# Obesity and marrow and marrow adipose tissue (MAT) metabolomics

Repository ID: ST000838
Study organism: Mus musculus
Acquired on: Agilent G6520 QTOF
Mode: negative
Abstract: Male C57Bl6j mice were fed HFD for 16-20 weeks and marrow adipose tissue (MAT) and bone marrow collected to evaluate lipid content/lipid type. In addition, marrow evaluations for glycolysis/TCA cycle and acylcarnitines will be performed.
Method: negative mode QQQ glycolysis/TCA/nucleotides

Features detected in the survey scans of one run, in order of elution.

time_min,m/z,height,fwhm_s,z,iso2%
6.92,217.030,1.1e3,29,-,-
6.94,297.028,1.0e3,42,-,-
6.97,270.900,8.9e2,70,-,-
7.01,318.068,7.9e2,7,-,-
7.02,119.022,1.4e3,8,-,-
7.02,330.976,1.1e3,22,-,-
7.02,253.020,9.5e2,7,-,-
7.02,293.179,7.8e2,35,-,-
7.07,153.869,1.2e3,120,-,-
7.09,290.908,9.7e2,57,-,-
7.11,177.042,2.2e3,45,-,-
7.11,227.203,1.5e3,85,-,-
7.11,137.036,1.3e3,11,-,-
7.12,356.996,1.2e3,58,-,-
7.14,193.053,1.5e3,30,-,-
7.14,325.186,9.3e2,28,-,-
7.16,253.216,1.1e3,11,-,-
7.16,119.024,9.7e2,7,-,-
7.16,290.911,8.2e2,13,-,-
7.16,470.255,7.7e2,42,-,-
7.17,268.902,2.1e3,70,-,-
7.19,331.102,1.1e3,9,-,-
7.22,193.048,1.8e3,24,-,-
7.24,281.250,1.2e3,29,-,-
7.24,245.046,9.3e2,31,-,-
7.26,289.911,1.2e3,65,-,-
7.26,119.021,1.1e3,5,-,-
7.26,211.932,9.0e2,41,-,-
7.26,270.901,8.1e2,17,-,-
7.27,140.036,1.2e3,40,-,-
7.27,253.220,8.1e2,46,-,-
7.27,325.182,8.0e2,33,-,-
7.29,327.021,2.4e3,59,-,-
7.29,193.043,2.1e3,9,-,-
7.29,288.069,1.5e3,74,-,-
7.31,290.071,8.2e2,9,-,-
7.34,479.074,1.8e3,15,1,45
7.34,276.054,1.4e3,20,-,-
7.34,233.059,7.8e2,14,-,-
7.36,496.050,9.6e2,15,-,-
